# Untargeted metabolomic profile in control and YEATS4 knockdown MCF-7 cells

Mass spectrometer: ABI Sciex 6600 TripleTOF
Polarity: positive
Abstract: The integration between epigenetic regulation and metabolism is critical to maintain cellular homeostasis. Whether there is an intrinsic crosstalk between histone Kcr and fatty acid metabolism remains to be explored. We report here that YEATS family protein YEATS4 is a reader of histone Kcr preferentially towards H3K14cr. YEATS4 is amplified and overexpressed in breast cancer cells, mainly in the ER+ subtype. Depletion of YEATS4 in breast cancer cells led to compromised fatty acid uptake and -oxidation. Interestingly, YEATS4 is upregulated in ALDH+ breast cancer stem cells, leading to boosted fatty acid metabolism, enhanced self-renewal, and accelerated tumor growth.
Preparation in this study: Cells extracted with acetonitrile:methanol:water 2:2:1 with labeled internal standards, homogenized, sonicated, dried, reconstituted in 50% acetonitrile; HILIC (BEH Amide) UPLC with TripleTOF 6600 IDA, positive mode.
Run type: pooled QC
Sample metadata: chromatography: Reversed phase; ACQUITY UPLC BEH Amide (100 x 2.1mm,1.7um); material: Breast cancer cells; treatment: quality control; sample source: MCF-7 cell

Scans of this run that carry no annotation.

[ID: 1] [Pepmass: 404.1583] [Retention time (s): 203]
m/z (Th) | Intensity
137.049 | 100
136.064 | 43
235.028 | 4

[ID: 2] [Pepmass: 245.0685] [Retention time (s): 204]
m/z (Th) | Intensity
110.036 | 100
142.038 | 83
119.039 | 65
137.053 | 43
102.973 | 32
80.050 | 22
114.039 | 22
94.042 | 17
55.032 | 13
92.028 | 13

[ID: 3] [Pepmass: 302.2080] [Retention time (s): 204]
m/z (Th) | Intensity
102.095 | 100
123.120 | 32
302.209 | 12
62.063 | 11
81.074 | 5
84.080 | 5
58.065 | 3
67.055 | 3
95.088 | 3
128.116 | 3

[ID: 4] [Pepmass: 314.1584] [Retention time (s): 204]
m/z (Th) | Intensity
137.051 | 100

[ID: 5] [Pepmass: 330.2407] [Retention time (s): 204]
m/z (Th) | Intensity
137.051 | 100
85.030 | 25
98.986 | 2
109.107 | 2
270.924 | 2

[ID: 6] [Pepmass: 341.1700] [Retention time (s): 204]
m/z (Th) | Intensity
73.076 | 100
214.963 | 33
98.978 | 11
56.056 | 6
156.957 | 6
172.952 | 6
196.958 | 6
257.985 | 6
258.966 | 6
96.058 | 3

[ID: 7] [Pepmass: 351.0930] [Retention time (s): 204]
m/z (Th) | Intensity
219.045 | 100
214.959 | 41
73.084 | 28
159.038 | 28
175.054 | 28
177.843 | 28
56.047 | 14
73.992 | 14
83.060 | 14
112.895 | 14

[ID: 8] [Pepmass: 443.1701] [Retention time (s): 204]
m/z (Th) | Intensity
175.080 | 100
61.041 | 14
97.033 | 9
115.042 | 9
137.049 | 9
310.957 | 9
316.923 | 9
59.968 | 5
70.997 | 5
135.084 | 5

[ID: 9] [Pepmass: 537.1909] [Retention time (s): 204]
m/z (Th) | Intensity
137.049 | 100
269.098 | 4
282.057 | 2

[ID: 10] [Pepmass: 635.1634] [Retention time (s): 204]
m/z (Th) | Intensity
137.049 | 100
367.073 | 94
235.024 | 89
443.097 | 38
311.041 | 22
461.103 | 13
89.896 | 9
269.095 | 9
307.039 | 9
439.092 | 9

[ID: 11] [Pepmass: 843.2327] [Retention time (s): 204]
m/z (Th) | Intensity
843.239 | 100
235.020 | 34
367.076 | 23
439.092 | 23
443.097 | 23
575.139 | 23
709.190 | 23
711.208 | 23
135.014 | 11
285.993 | 11

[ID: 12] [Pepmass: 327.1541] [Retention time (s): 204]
m/z (Th) | Intensity
59.062 | 100
42.034 | 10
137.048 | 6
98.986 | 3

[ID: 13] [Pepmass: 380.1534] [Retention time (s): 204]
m/z (Th) | Intensity
137.048 | 100
59.061 | 84
256.970 | 47
112.065 | 32
98.987 | 13
180.981 | 13
42.035 | 9
111.062 | 4
205.938 | 4
211.910 | 4

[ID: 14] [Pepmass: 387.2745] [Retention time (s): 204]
m/z (Th) | Intensity
86.098 | 100
137.049 | 100
189.136 | 100
171.154 | 67
58.073 | 33
59.064 | 33
72.084 | 33
81.067 | 33
112.056 | 33
119.072 | 33

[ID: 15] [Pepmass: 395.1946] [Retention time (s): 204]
m/z (Th) | Intensity
127.102 | 100
85.077 | 9
110.072 | 6

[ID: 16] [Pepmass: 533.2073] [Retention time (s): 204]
m/z (Th) | Intensity
127.102 | 100
265.120 | 39
136.064 | 23
85.076 | 17
137.048 | 17
110.076 | 12
217.096 | 12
247.103 | 12
51.021 | 6
62.982 | 6

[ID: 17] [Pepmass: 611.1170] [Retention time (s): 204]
m/z (Th) | Intensity
276.138 | 100
355.083 | 100
479.074 | 100
311.039 | 75
356.095 | 75
443.097 | 75
89.065 | 50
221.092 | 50
246.147 | 50
265.117 | 50

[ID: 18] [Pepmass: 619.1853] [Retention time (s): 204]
m/z (Th) | Intensity
351.101 | 100
219.047 | 67
291.087 | 67
427.104 | 67
479.055 | 67
559.148 | 67
576.693 | 67
115.002 | 33
207.068 | 33
209.240 | 33

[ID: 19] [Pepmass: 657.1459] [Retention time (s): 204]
m/z (Th) | Intensity
333.025 | 100
51.937 | 67
291.085 | 67
465.089 | 67
597.138 | 67
61.950 | 33
159.031 | 33
202.159 | 33
207.087 | 33
249.781 | 33

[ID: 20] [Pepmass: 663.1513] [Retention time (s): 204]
m/z (Th) | Intensity
291.082 | 100
395.059 | 100
159.038 | 67
607.409 | 67
663.146 | 67
68.083 | 33
162.183 | 33
182.926 | 33
198.820 | 33
215.924 | 33

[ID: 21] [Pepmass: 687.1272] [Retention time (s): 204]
m/z (Th) | Intensity
443.097 | 100
575.149 | 100
291.094 | 67
355.080 | 67
607.422 | 67
59.974 | 33
69.889 | 33
75.887 | 33
136.028 | 33
182.992 | 33

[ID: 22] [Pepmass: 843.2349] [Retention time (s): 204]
m/z (Th) | Intensity
843.235 | 100
575.135 | 33
443.085 | 22
709.171 | 22
711.186 | 22
94.937 | 11
163.142 | 11
184.076 | 11
243.232 | 11
250.821 | 11

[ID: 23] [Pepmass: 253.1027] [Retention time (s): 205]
m/z (Th) | Intensity
81.073 | 100
95.090 | 100
123.083 | 100
61.011 | 50
71.007 | 50
98.976 | 50
124.098 | 50
140.038 | 50
148.986 | 50
180.084 | 50

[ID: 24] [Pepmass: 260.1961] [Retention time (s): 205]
m/z (Th) | Intensity
85.030 | 100
98.979 | 7
60.082 | 6
99.081 | 2

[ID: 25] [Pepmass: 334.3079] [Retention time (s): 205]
m/z (Th) | Intensity
85.030 | 100
98.976 | 14
280.273 | 8
59.064 | 6
71.090 | 6
159.024 | 6
232.934 | 6
316.298 | 6
41.929 | 3
46.068 | 3

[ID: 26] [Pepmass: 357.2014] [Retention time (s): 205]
m/z (Th) | Intensity
72.082 | 100
89.110 | 45
137.049 | 19
257.976 | 5
256.975 | 3

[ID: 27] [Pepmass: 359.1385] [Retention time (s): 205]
m/z (Th) | Intensity
72.080 | 100
89.110 | 60
98.978 | 60
137.053 | 60
256.975 | 60
257.981 | 60
91.057 | 40
214.961 | 40
240.993 | 40
57.947 | 20

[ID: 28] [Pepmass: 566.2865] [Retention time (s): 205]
m/z (Th) | Intensity
276.147 | 100
120.084 | 88
332.999 | 52
376.206 | 52
165.110 | 35
228.144 | 35
246.151 | 35
321.148 | 35
393.235 | 35
449.215 | 35

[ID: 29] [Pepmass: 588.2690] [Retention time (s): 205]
m/z (Th) | Intensity
588.266 | 100
489.201 | 26
361.128 | 13
468.034 | 13
103.946 | 7
137.054 | 7
197.163 | 7
287.097 | 7
347.945 | 7
378.002 | 7

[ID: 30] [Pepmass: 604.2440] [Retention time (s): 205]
m/z (Th) | Intensity
604.244 | 100
588.269 | 80
489.201 | 40
264.315 | 20
314.035 | 20
325.263 | 20
479.982 | 20
487.136 | 20
526.864 | 20
538.241 | 20
